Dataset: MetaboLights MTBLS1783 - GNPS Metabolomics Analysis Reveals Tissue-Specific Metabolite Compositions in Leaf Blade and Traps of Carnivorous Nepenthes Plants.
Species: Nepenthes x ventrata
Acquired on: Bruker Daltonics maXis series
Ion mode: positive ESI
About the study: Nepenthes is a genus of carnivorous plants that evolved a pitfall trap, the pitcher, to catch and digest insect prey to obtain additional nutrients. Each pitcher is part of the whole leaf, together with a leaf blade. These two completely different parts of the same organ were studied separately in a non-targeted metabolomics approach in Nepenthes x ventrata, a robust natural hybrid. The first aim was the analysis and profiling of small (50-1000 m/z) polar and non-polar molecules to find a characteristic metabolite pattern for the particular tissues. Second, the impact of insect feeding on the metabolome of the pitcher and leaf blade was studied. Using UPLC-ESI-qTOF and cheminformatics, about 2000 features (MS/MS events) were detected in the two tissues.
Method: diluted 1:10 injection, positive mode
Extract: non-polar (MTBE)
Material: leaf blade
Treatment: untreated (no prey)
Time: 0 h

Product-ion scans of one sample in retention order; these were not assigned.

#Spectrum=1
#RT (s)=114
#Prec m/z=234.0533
132.9567|999;
72.9365|684;
142.9547|565;
55.9342|393;
150.9702|372;
90.9487|360;
148.9891|355;
70.9580|336;
132.9758|188;
131.9492|157
$$$$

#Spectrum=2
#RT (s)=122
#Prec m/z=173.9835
150.9679|999;
168.9806|286;
90.9475|245;
72.9361|194;
148.9888|167;
127.0718|148;
142.9555|148;
88.9677|136;
149.9814|134;
136.9527|109
$$$$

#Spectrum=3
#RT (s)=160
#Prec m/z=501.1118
501.1160|999;
499.1029|283;
325.0238|165;
103.0738|139;
326.0316|129;
148.9828|121;
107.0847|118;
157.1233|115;
239.1479|105;
293.1825|105
$$$$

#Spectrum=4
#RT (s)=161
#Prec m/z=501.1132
501.1129|999;
499.0971|271;
350.0675|107;
499.2206|105;
344.9671|97;
109.0990|78;
326.0400|76;
301.0760|72;
325.0334|67;
279.0905|57
$$$$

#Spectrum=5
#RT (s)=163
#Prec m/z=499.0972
499.0977|999;
121.0643|60;
325.0315|60;
425.2737|39;
439.2612|38;
349.0580|28;
347.0447|27;
497.1686|26
$$$$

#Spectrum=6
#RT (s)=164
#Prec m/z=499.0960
499.0989|999;
325.0361|79;
174.0262|54;
470.5232|46;
181.1191|44;
207.1194|36;
214.8838|36;
347.0581|34;
97.0627|32;
137.0481|31
$$$$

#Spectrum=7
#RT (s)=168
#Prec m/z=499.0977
499.1007|999;
104.9922|54;
267.1418|51;
325.0358|49;
125.0592|48;
269.0198|46;
439.9815|46;
174.0971|37;
209.1286|34;
371.2307|31
$$$$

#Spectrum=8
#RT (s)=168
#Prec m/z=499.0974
499.0997|999;
196.1312|123;
347.0518|105;
433.2536|73;
497.2643|73;
335.1635|42
$$$$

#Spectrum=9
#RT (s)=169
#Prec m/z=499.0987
499.0984|999;
325.0316|127;
347.0414|90;
181.0865|78;
378.0491|70;
267.2113|68;
384.9529|61;
440.0966|41
$$$$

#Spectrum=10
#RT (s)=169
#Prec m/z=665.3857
665.3839|999;
502.3296|301;
504.3372|219;
503.3320|126;
353.2675|114;
663.3751|93;
279.1947|89;
399.4886|89;
494.2484|79;
503.2910|77
$$$$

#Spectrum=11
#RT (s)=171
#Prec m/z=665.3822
665.3829|999;
502.3253|303;
503.3277|252;
505.3524|126;
663.3964|109;
502.4093|103;
377.1379|97;
110.0314|86;
233.1493|78;
663.1442|76
$$$$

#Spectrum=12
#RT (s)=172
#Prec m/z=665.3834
665.3878|999;
503.3303|294;
502.3242|258;
504.3443|226;
505.3427|87;
231.0988|85;
663.3771|85;
428.8238|81;
518.3383|66;
227.9298|62
$$$$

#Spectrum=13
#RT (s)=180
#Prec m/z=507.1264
345.0751|999;
317.0807|343;
346.0782|144;
253.2238|81;
354.1065|74;
177.0529|70;
489.2200|65;
346.1261|62;
363.2097|60;
135.0558|49
$$$$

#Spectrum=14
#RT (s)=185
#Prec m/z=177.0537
137.0228|999;
177.0559|506;
81.0330|275;
149.0583|155;
131.0493|148;
77.0382|98;
135.0448|97;
103.0532|95;
65.0380|93;
138.0277|90
$$$$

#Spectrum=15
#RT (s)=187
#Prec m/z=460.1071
307.0593|999;
308.0598|347;
279.0631|189;
312.8901|119;
460.1120|116;
220.1033|84;
231.1559|77;
287.1985|77;
280.0619|75;
151.0749|58
$$$$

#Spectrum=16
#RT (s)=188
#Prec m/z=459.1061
307.0610|999;
459.1073|256;
308.0658|144;
87.9801|122;
165.0533|109;
97.1050|105;
151.0907|90;
137.0216|81;
74.8943|72;
185.8645|66
$$$$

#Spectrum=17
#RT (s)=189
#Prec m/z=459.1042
307.0598|999;
308.0675|227;
459.1099|194;
147.0418|142;
89.0607|107;
166.0613|92;
212.9368|89;
246.9177|89;
237.0531|83;
321.0758|79
$$$$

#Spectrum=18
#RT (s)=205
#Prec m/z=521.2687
521.2709|999;
359.2189|382;
359.0924|133;
471.2113|131;
360.2155|116;
206.9862|106;
361.1101|104;
343.0902|96;
205.1273|84;
276.9355|84
$$$$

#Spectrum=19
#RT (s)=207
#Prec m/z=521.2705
521.2695|999;
359.2179|472;
361.1071|193;
347.0131|180;
343.1012|139;
56.0539|109;
359.0867|105;
177.9322|101;
216.9207|97;
330.8449|94
$$$$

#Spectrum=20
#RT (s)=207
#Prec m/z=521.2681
521.2688|999;
359.2189|394;
361.1065|147;
317.0762|145;
104.9900|119;
89.0582|98;
185.0387|96;
343.0936|90;
307.1497|86;
359.0928|84
$$$$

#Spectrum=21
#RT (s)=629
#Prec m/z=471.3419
471.3418|999;
87.0800|117;
59.0492|112;
436.1675|112;
277.2477|110;
262.8923|107;
214.9233|102;
233.0677|97;
92.0565|95;
64.9789|92
$$$$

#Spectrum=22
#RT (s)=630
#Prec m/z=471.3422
471.3454|999;
80.9506|114;
113.0595|110;
109.1018|94;
175.0816|60;
254.0587|56;
297.8406|56;
213.1660|52;
325.0331|47;
200.9530|45
$$$$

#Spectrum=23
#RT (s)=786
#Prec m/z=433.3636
151.0747|999;
151.0951|141;
152.0788|125;
205.1221|79;
159.0756|55;
107.0495|49;
191.1069|48;
355.2138|45;
241.0833|44;
287.2060|44
$$$$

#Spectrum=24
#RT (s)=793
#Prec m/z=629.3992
629.4032|999;
226.9474|118;
185.1865|115;
423.3579|112;
107.9672|105;
421.8870|97;
557.9777|92;
585.8041|89;
151.0738|87;
359.2174|87
$$$$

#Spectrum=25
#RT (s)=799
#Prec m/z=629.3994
629.4028|999;
386.2178|75;
89.0587|73;
231.1374|73;
422.3040|63;
161.0356|58;
358.1342|57;
161.0948|52;
356.9140|52;
493.7629|47
$$$$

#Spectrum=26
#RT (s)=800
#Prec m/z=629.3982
629.4053|999;
89.0596|126;
90.9751|110;
299.8959|82;
131.1003|81;
445.8018|73;
208.9453|69;
358.9429|60;
345.9229|57;
205.0951|55
$$$$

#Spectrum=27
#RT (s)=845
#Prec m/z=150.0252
121.0305|999;
65.0387|660;
93.0332|365;
150.0263|167;
122.0345|81;
66.0440|56;
53.0001|45;
55.0169|43;
63.0269|41;
114.1253|41
$$$$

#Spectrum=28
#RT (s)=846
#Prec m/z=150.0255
121.0382|999;
65.0386|998;
122.0333|147;
111.0433|137;
93.0330|125;
150.0243|81;
66.0419|52;
93.0688|45;
83.0178|33;
105.0338|30
$$$$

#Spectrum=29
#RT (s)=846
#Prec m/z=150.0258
65.0387|999;
121.0303|985;
93.0331|215;
66.0427|146;
150.0263|135;
122.0354|113;
94.0359|51;
45.0332|34;
111.0448|32;
102.0772|31
$$$$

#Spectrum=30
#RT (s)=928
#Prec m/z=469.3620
469.3615|999;
329.1707|85;
57.0709|65;
117.0936|57;
59.0596|56;
96.0815|54;
86.0945|52;
284.0851|51;
101.0710|49;
133.0831|47
$$$$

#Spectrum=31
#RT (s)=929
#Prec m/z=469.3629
469.3623|999;
89.0592|53;
93.0700|47;
287.2029|42;
113.1096|40;
102.0913|36;
109.1040|34;
131.1172|34;
198.1873|32;
204.0821|31
$$$$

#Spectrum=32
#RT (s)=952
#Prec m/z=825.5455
825.5513|999;
519.2862|150;
195.1386|134;
109.1030|127;
145.0538|127;
119.0842|124;
91.0376|107;
73.0273|89;
765.7538|89;
162.0268|76
$$$$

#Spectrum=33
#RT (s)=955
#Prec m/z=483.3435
483.3412|999;
84.0796|113;
115.0552|92;
155.0709|90;
145.0475|84;
239.1453|77;
337.2172|77;
107.0810|75;
128.9561|75;
206.0794|75
$$$$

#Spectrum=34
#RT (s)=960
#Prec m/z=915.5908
915.6031|999;
659.3664|113;
262.2562|89;
552.4989|78;
315.2810|66;
347.1006|56;
363.0908|53;
618.1859|50;
474.2049|38;
736.2866|38
$$$$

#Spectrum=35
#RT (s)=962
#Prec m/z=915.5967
915.6062|999;
659.3591|183;
347.0986|85;
517.2174|83;
320.1189|73;
212.2458|62;
476.3212|60;
660.3768|60;
579.7704|58;
127.0384|56
$$$$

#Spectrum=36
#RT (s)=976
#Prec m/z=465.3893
465.3941|999;
195.1001|139;
60.0582|88;
357.3094|69;
123.1153|67;
463.2289|67;
96.0424|61;
330.8232|53;
463.3712|49;
137.0686|41
$$$$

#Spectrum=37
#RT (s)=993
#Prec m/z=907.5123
569.2034|999;
629.2254|572;
570.2040|444;
571.2101|401;
628.2101|303;
907.5226|215;
631.2264|214;
630.2275|178;
597.2126|97;
541.2067|93
$$$$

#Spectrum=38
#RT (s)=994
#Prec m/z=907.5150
569.2046|999;
629.2250|547;
570.2034|381;
630.2264|319;
571.2100|318;
907.5236|238;
628.2190|235;
601.2379|120;
541.2133|105;
598.2155|99
$$$$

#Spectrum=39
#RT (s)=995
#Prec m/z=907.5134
569.2032|999;
570.2083|327;
629.2197|243;
628.2092|215;
630.2263|215;
571.2065|181;
907.5146|119;
601.2419|102;
597.1904|90;
602.2295|88
$$$$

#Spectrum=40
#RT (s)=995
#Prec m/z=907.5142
569.2037|999;
570.2046|653;
629.2230|333;
628.2170|261;
571.2075|240;
597.1953|152;
630.2308|151;
598.2000|127;
907.5188|126;
572.2012|98
$$$$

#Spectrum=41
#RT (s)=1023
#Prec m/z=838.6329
838.6361|999;
87.9180|87;
137.0972|83;
304.9030|72;
312.8726|70;
59.0609|68;
138.0604|64;
418.9219|49;
362.9279|43;
658.3464|40
$$$$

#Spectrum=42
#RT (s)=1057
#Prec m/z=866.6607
866.6725|999;
135.1181|82;
314.9159|82;
223.1290|71;
292.8965|69;
171.1420|60;
547.3778|52;
128.9538|47;
301.1484|45;
799.0588|39
$$$$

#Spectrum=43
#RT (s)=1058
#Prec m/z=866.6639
866.6750|999;
195.0638|120;
331.9005|95;
300.1378|93;
121.1020|88;
529.3249|86;
470.9212|81;
547.3632|81;
397.3814|71;
316.2821|59
$$$$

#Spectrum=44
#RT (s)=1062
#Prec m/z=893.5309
555.2247|999;
615.2444|650;
893.5378|374;
616.2522|298;
556.2308|236;
614.2328|232;
557.2186|158;
583.2199|142;
514.6827|127;
67.0574|105
$$$$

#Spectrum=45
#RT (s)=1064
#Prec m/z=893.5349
555.2245|999;
615.2445|725;
556.2262|661;
614.2398|651;
557.2253|450;
893.5425|383;
616.2480|220;
585.2194|176;
583.2146|152;
584.2236|124
$$$$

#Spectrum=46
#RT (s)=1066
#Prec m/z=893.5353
555.2261|999;
556.2292|758;
615.2441|645;
617.2458|454;
616.2411|320;
583.2267|314;
614.2404|261;
557.2180|206;
893.5392|147;
403.0036|108
$$$$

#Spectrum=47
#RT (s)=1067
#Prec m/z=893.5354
555.2234|999;
615.2441|616;
556.2307|566;
893.5395|313;
614.2427|310;
557.2317|225;
616.2493|157;
57.0701|95;
584.2215|86;
583.2155|84
$$$$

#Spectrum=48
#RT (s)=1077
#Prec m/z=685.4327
685.4412|999;
429.0844|377;
359.0240|320;
341.0142|207;
430.0924|203;
73.0476|197;
149.0445|197;
207.0316|182;
221.0833|174;
355.0699|168
$$$$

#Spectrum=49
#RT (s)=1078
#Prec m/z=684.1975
684.2024|999;
91.0574|747;
221.0835|656;
225.0425|618;
73.0463|599;
341.0191|545;
149.0431|511;
167.0551|465;
207.0296|450;
429.0887|442
$$$$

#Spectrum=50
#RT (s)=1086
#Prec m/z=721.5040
59.0606|999;
227.2022|118;
721.5117|115;
60.0627|72;
205.0432|72;
278.9388|67;
223.0936|64;
451.1026|63;
360.8175|59;
490.1488|54
$$$$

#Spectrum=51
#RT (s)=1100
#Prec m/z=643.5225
643.5292|999;
576.4074|136;
121.0997|105;
560.3758|92;
137.0583|85;
575.4068|83;
230.9353|73;
562.5389|68;
314.0679|66;
356.9728|66
$$$$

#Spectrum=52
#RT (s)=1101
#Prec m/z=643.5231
643.5259|999;
123.0798|131;
191.0289|107;
405.2716|89;
575.3953|89;
285.2729|86;
397.3257|84;
240.9707|78;
576.4073|76;
423.1451|73
$$$$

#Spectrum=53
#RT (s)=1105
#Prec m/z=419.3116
107.0480|999;
149.0228|580;
149.0600|216;
151.1057|208;
121.0628|154;
131.0831|143;
108.0515|113;
125.0963|113;
164.9218|113;
221.1238|103
$$$$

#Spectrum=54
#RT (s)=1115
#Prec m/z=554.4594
554.4607|999;
250.1381|93;
131.0839|70;
137.1293|63;
184.9769|60;
289.0074|57;
372.0966|57;
214.9910|55;
508.3036|54;
80.9466|50
$$$$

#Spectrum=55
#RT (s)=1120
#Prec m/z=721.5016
59.0608|999;
158.9638|174;
169.1223|119;
547.8096|103;
721.4991|100;
99.0041|95;
640.9511|87;
226.9532|74;
307.0968|69;
663.4514|61
$$$$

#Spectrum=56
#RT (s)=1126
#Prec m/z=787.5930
176.9747|999;
456.3551|895;
186.0855|874;
237.9895|853;
226.9556|791;
104.9934|770;
495.2567|749;
309.2193|687;
468.9830|687;
506.4201|687
$$$$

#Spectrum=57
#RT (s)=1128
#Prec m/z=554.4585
554.4633|999;
89.0599|330;
109.0667|281;
104.9925|268;
125.1330|215;
104.0824|198;
135.0042|198;
123.0792|186;
147.1194|186;
227.1984|186
$$$$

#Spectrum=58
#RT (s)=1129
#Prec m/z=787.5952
787.6025|999;
239.2385|66;
197.1388|63;
138.1345|60;
158.9621|55;
444.9306|51;
186.1248|50;
132.9982|47;
205.1251|44;
135.1137|42
$$$$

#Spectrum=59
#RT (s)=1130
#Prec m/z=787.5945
787.6022|999;
191.1047|69;
393.1767|48;
240.9716|45;
229.0928|42;
381.6726|42;
528.3049|36;
728.5233|34;
760.7089|34;
365.2849|32
$$$$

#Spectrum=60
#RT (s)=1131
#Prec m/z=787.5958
787.6049|999;
90.9752|63;
770.5733|55;
524.3752|53;
769.6526|53;
158.9630|52;
361.2699|47;
148.0767|46;
165.1586|43;
583.8638|38
$$$$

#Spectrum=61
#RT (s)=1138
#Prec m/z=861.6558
861.6614|999;
226.9516|122;
221.1327|87;
141.0570|82;
197.0797|78;
329.2438|76;
95.0863|74;
537.2352|70;
151.0716|66;
189.1654|66
$$$$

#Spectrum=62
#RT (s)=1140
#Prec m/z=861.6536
861.6638|999;
493.2295|86;
656.9227|80;
723.8363|75;
197.0750|67;
147.1145|59;
362.9251|59;
425.0827|59;
860.1205|57;
385.2761|55
$$$$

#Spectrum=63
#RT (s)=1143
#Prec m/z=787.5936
787.6027|999;
466.3019|121;
446.2924|104;
713.2957|100;
121.1009|88;
500.8403|83;
655.0011|81;
158.9649|74;
200.1884|72;
376.9442|65
$$$$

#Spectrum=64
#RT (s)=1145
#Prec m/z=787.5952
787.6019|999;
173.0822|68;
561.2097|66;
515.4846|62;
298.9442|57;
317.9211|57;
378.2197|54;
328.9488|53;
227.1629|50;
319.1778|39
$$$$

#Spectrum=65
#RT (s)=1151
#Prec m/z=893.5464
539.2407|999;
540.2429|357;
893.5564|227;
615.2562|140;
616.2567|78;
541.2358|59;
583.2288|46;
614.2453|28;
570.2541|21
$$$$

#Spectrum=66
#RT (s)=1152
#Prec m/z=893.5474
539.2418|999;
540.2443|306;
893.5515|134;
615.2556|79;
541.2445|39;
616.2632|32;
542.2368|27;
617.2684|27;
614.2539|22
$$$$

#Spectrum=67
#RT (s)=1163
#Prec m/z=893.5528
539.2416|999;
540.2469|471;
893.5571|323;
615.2556|217;
616.2725|112;
539.2928|104;
541.2497|93;
226.9483|81;
372.9745|75;
397.0784|65
$$$$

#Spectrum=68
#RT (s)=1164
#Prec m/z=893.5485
539.2422|999;
540.2465|278;
893.5556|248;
616.2604|143;
615.2595|94;
444.8525|80;
571.7095|80;
417.0248|70;
240.9694|57;
557.2341|56
$$$$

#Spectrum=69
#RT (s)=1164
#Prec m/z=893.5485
539.2416|999;
540.2490|331;
615.2509|179;
893.5589|162;
616.2636|143;
541.2535|98;
542.2216|98;
570.2692|71;
583.2387|54;
537.2250|46
$$$$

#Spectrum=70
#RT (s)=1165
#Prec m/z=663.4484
439.2043|999;
495.2689|902;
663.4540|570;
440.2082|364;
551.3290|346;
496.2710|276;
607.3943|186;
307.1074|135;
383.1762|123;
552.3227|123
$$$$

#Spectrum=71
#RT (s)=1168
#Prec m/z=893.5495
539.2408|999;
540.2439|349;
615.2587|320;
893.5604|179;
616.2620|89;
541.2482|78;
584.2318|61;
614.2527|58;
542.2280|50;
583.2297|46
$$$$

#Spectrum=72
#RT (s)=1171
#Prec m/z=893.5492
539.2436|999;
540.2415|404;
615.2593|273;
893.5575|238;
616.2628|76;
583.2348|53;
541.2457|49;
614.2567|42;
59.0605|35;
135.0026|33
$$$$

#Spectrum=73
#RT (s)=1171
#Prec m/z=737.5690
737.5735|999;
230.9373|118;
106.9568|102;
57.0695|79;
120.9954|79;
135.1163|68;
735.5891|63;
246.9486|57;
485.3040|55;
647.1254|55
$$$$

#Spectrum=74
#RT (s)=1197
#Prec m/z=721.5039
59.0603|999;
240.9695|150;
237.1623|114;
60.0626|98;
243.9391|95;
585.8983|95;
235.2731|93;
247.0480|93;
582.8796|93;
629.4358|93
$$$$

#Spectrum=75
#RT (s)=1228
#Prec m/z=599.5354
151.0755|999;
417.3735|591;
599.5394|168;
418.3755|121;
184.1321|85;
152.0769|83;
586.2475|81;
123.0795|80;
406.8866|76;
87.0437|74
$$$$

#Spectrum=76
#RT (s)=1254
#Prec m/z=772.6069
772.6090|999;
81.0711|178;
154.0836|149;
119.0841|129;
71.0860|123;
161.1347|117;
163.1402|117;
551.7675|105;
416.9138|99;
364.9037|96
$$$$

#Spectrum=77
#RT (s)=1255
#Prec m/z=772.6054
772.6105|999;
150.1673|417;
123.1172|397;
59.0593|369;
152.0805|342;
80.9479|308;
153.0865|308;
173.1311|308;
82.0746|301;
151.0782|301
$$$$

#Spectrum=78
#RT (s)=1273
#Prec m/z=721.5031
59.0603|999;
256.8966|125;
721.5026|116;
135.0855|107;
516.9005|90;
83.0979|85;
582.9958|83;
215.1767|77;
515.2800|74;
618.2995|72
$$$$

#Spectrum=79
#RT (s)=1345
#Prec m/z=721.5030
59.0603|999;
226.9514|126;
721.5052|120;
60.0698|72;
520.2935|72;
178.9662|67;
186.9993|59;
301.0442|59;
335.0620|56;
180.9497|53
$$$$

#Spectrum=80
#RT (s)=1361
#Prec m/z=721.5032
59.0601|999;
721.5101|227;
57.0718|126;
259.9161|106;
99.0538|86;
219.2128|81;
379.1702|76;
269.9868|67;
529.8956|62;
655.2098|59
$$$$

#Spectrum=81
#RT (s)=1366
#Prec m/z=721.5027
59.0601|999;
60.0716|181;
91.0030|108;
60.0582|105;
92.9805|62;
226.9637|58;
229.1125|56;
521.1384|54;
341.8857|50;
399.3393|50
$$$$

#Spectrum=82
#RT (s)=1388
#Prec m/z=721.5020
59.0607|999;
60.0589|118;
721.5093|117;
87.0425|98;
497.2374|87;
698.9201|69;
121.0622|66;
285.1945|66;
297.8488|60;
230.9488|57
$$$$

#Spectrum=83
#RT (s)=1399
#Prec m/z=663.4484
495.2644|999;
663.4522|678;
439.2036|662;
57.0698|360;
496.2722|270;
383.1413|254;
608.3919|193;
551.3291|173;
440.2039|138;
607.3818|118
$$$$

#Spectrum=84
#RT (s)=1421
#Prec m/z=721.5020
59.0606|999;
240.9692|173;
721.5007|108;
229.8533|98;
107.9698|87;
216.9194|85;
663.4650|85;
158.9773|83;
158.9620|81;
226.9483|81
$$$$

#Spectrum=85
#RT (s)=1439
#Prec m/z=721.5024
59.0613|999;
90.9765|203;
227.2053|177;
115.0939|125;
60.0560|110;
158.9607|110;
398.2276|104;
362.9222|97;
423.9412|97;
189.0149|73
$$$$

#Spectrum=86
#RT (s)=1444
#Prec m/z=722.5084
59.0603|999;
60.0227|142;
90.9774|122;
172.9785|122;
450.7616|94;
561.2707|92;
355.0323|85;
484.8130|85;
226.9480|80;
226.1779|72
$$$$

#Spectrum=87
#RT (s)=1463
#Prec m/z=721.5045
59.0602|999;
226.9489|179;
721.4958|110;
151.0760|89;
240.9676|83;
252.9610|80;
230.9381|74;
188.9698|67;
351.1715|63;
458.9434|63
$$$$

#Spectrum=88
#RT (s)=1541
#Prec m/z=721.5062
59.0605|999;
689.5174|128;
161.0200|116;
123.0033|101;
721.5096|91;
133.9821|84;
376.0539|82;
499.8460|82;
149.0600|77;
444.9305|77
$$$$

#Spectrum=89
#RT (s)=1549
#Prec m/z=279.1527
149.0228|999;
201.0449|482;
121.0374|257;
97.0639|178;
191.0842|143;
155.0863|140;
57.0673|135;
175.9523|135;
87.0473|127;
122.0304|127
$$$$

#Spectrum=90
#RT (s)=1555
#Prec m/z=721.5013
59.0607|999;
721.5027|221;
216.9273|117;
214.9705|112;
457.1614|99;
90.9762|94;
519.8643|94;
430.9289|92;
276.1421|89;
434.8909|89
$$$$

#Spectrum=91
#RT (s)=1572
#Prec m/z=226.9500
90.9771|999;
91.0554|209;
91.0690|108;
99.0463|97;
70.0695|95;
82.9335|90;
181.1051|84;
122.0601|81;
123.0830|75;
119.0978|72
$$$$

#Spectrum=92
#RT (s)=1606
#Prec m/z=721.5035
59.0604|999;
226.9484|135;
721.5131|126;
184.1019|94;
241.0392|81;
184.9814|77;
240.9870|77;
158.9609|75;
570.8572|75;
188.9566|71
$$$$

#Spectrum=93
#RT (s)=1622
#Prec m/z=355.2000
86.0965|999;
91.0534|544;
355.2026|120;
263.1364|83;
247.1425|69;
112.1019|36;
90.9743|34;
111.0801|33;
248.1478|33;
84.0782|29
$$$$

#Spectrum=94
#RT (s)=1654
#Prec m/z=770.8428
226.9503|999;
158.9655|359;
90.9776|338;
362.9256|276;
430.9105|204;
566.8896|168;
312.8680|141;
436.8732|141;
195.2515|137;
89.0589|120
$$$$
